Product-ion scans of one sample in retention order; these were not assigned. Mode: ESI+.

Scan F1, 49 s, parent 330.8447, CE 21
330.8448 ... 100
300.0789 ... 33
84.1172 ... 30
171.1145 ... 26
50.9296 ... 25
148.0694 ... 25

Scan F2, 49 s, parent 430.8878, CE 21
203.0856 ... 100
158.9642 ... 34
202.0656 ... 25
98.9842 ... 17
430.8874 ... 15
117.8404 ... 15
361.0268 ... 15
342.1002 ... 14
56.0391 ... 12

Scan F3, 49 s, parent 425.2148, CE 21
425.2146 ... 100
158.9640 ... 41
62.9073 ... 31
80.0004 ... 26
237.7357 ... 23
304.9136 ... 22

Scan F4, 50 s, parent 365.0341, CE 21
203.0857 ... 100
365.0344 ... 83
248.9144 ... 44
280.9408 ... 26
308.9724 ... 21
65.0595 ... 20
173.1270 ... 20
119.8451 ... 19
119.8353 ... 19
223.2609 ... 19

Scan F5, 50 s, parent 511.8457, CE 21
86.9253 ... 100
91.8129 ... 99
77.1804 ... 98
150.8323 ... 93

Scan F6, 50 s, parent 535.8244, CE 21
299.0624 ... 100
503.1065 ... 94
330.8461 ... 72
166.0615 ... 69
239.2302 ... 59
356.8387 ... 56

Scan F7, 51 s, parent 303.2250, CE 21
102.1278 ... 100
103.1090 ... 40
126.0625 ... 35
139.9088 ... 34
77.0474 ... 32
151.0593 ... 31
241.0354 ... 30
289.2402 ... 30

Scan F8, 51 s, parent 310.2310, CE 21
203.0850 ... 100
310.2309 ... 99
207.1857 ... 36
125.1074 ... 24
53.8970 ... 18
79.8908 ... 17
107.0161 ... 15
220.1693 ... 15
251.0435 ... 15
123.8342 ... 15
178.9736 ... 14
267.7552 ... 14
208.9859 ... 14
82.0163 ... 14
300.9736 ... 14
84.0042 ... 14

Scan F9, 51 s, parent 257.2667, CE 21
257.2668 ... 100
210.1422 ... 7
153.9905 ... 6
149.8769 ... 6

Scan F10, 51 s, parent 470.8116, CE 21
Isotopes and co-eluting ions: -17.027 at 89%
189.0018 ... 100
116.1350 ... 92
95.1020 ... 90
139.0928 ... 81
406.0465 ... 81
186.1647 ... 72

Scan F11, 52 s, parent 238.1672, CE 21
238.1669 ... 100
203.0856 ... 39
132.0890 ... 26
131.0853 ... 16
151.8335 ... 7

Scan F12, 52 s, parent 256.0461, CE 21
256.0460 ... 100
194.0091 ... 64
128.1316 ... 7

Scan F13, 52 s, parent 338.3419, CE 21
338.3412 ... 100
203.0857 ... 67
54.7463 ... 15
87.6362 ... 13
171.1218 ... 12
136.6918 ... 12
139.2615 ... 11

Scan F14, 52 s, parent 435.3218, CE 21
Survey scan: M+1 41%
105.2175 ... 100
105.4825 ... 96
81.1934 ... 94
207.5126 ... 92
432.5652 ... 90
56.7630 ... 87
325.5905 ... 86
74.2452 ... 84
410.5287 ... 82
94.8616 ... 81
62.1002 ... 81
71.7968 ... 80
92.0994 ... 80
194.4890 ... 79
205.3885 ... 79
238.2496 ... 78

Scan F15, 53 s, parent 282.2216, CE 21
282.2209 ... 100
90.9767 ... 58
270.3058 ... 28
199.7857 ... 25

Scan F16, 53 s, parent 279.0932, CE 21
149.0234 ... 100
279.0923 ... 48
167.0338 ... 33
57.0699 ... 11
184.8069 ... 11
178.0950 ... 10
237.2826 ... 9
97.9060 ... 9
67.0345 ... 9

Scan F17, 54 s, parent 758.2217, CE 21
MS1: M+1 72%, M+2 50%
758.2213 ... 100
299.0615 ... 32
359.0284 ... 20
281.0508 ... 17
415.0373 ... 14
429.0884 ... 13
355.0701 ... 12
503.1076 ... 9
221.0847 ... 8
341.0162 ... 6
149.0446 ... 6
239.0953 ... 4
225.0428 ... 4
201.8413 ... 3
168.0625 ... 2
249.7188 ... 2
139.0603 ... 2

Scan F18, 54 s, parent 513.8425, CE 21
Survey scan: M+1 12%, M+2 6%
203.0850 ... 100
408.7868 ... 24
142.0101 ... 21
477.1392 ... 20
128.8874 ... 20
406.1873 ... 20
142.9082 ... 19
321.6773 ... 19
76.9178 ... 18
262.1959 ... 17

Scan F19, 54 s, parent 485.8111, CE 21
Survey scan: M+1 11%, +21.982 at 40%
203.0852 ... 100
471.7947 ... 26
158.0799 ... 21
53.0210 ... 17
247.7626 ... 16
57.0147 ... 16
158.0880 ... 14

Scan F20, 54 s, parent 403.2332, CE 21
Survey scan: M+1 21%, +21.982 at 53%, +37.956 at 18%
115.4325 ... 100
71.2592 ... 99
158.0666 ... 95
90.4107 ... 94
236.7071 ... 93
87.4380 ... 92
68.1210 ... 92
88.6101 ... 90
351.5956 ... 89
53.7593 ... 88
56.1829 ... 84
91.3588 ... 83
105.1187 ... 82
75.9974 ... 81
91.7358 ... 81
108.2119 ... 79

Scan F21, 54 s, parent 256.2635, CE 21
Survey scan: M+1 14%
256.2635 ... 100
194.0094 ... 10
54.0125 ... 1

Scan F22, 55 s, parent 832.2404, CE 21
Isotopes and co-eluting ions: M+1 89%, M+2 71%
832.2406 ... 100
355.0695 ... 48
299.0620 ... 14
429.0868 ... 12
281.0510 ... 12
221.0843 ... 11
149.0449 ... 10
239.0961 ... 8
415.0371 ... 8
359.0288 ... 8
796.7445 ... 7

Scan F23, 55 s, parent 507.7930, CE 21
210.9012 ... 100
197.2101 ... 92
103.0098 ... 87
203.0325 ... 86
102.1281 ... 75

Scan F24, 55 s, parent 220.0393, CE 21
109.9057 ... 100
85.0292 ... 85
56.9410 ... 80

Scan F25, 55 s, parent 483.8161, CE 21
202.0655 ... 100
122.1296 ... 73
57.9790 ... 72
285.9004 ... 69
223.8226 ... 68
445.9518 ... 62
193.9492 ... 62
114.0426 ... 59
97.1007 ... 59
332.7643 ... 58
368.9683 ... 55
212.2348 ... 55

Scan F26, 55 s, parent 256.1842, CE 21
256.1840 ... 100
194.0091 ... 11
203.0860 ... 9
214.2493 ... 2
134.8954 ... 2
50.0432 ... 2

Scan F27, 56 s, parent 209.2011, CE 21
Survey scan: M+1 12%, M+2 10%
209.2012 ... 100
149.0229 ... 2
103.0619 ... 2
111.8543 ... 2

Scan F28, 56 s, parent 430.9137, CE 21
158.9642 ... 100
98.9842 ... 73
165.0573 ... 54
61.0348 ... 47

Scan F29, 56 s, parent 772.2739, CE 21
470.3102 ... 100
772.2787 ... 92
114.9895 ... 78
473.5233 ... 76
295.1040 ... 76
279.1293 ... 74
304.2498 ... 67

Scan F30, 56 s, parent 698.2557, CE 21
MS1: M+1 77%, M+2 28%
698.2555 ... 100
221.0844 ... 59
369.1207 ... 53
295.1040 ... 45
239.0944 ... 29
197.0910 ... 26
296.8126 ... 25
225.0437 ... 23
206.0212 ... 23
118.0897 ... 23
101.1103 ... 23
117.9650 ... 22
80.8778 ... 22

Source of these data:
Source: Homo sapiens; human cytomegalovirus
Acquired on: Thermo Orbitrap Exploris 240
Study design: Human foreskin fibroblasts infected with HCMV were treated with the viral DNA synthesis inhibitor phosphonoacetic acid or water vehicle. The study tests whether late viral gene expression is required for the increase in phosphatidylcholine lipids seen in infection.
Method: positive mode, reversed phase C18
Strain: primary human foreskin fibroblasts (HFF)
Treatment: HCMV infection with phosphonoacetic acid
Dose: 100 ug/mL
Time: 72 hours post infection
Material: cultured primary fibroblast cells
Project: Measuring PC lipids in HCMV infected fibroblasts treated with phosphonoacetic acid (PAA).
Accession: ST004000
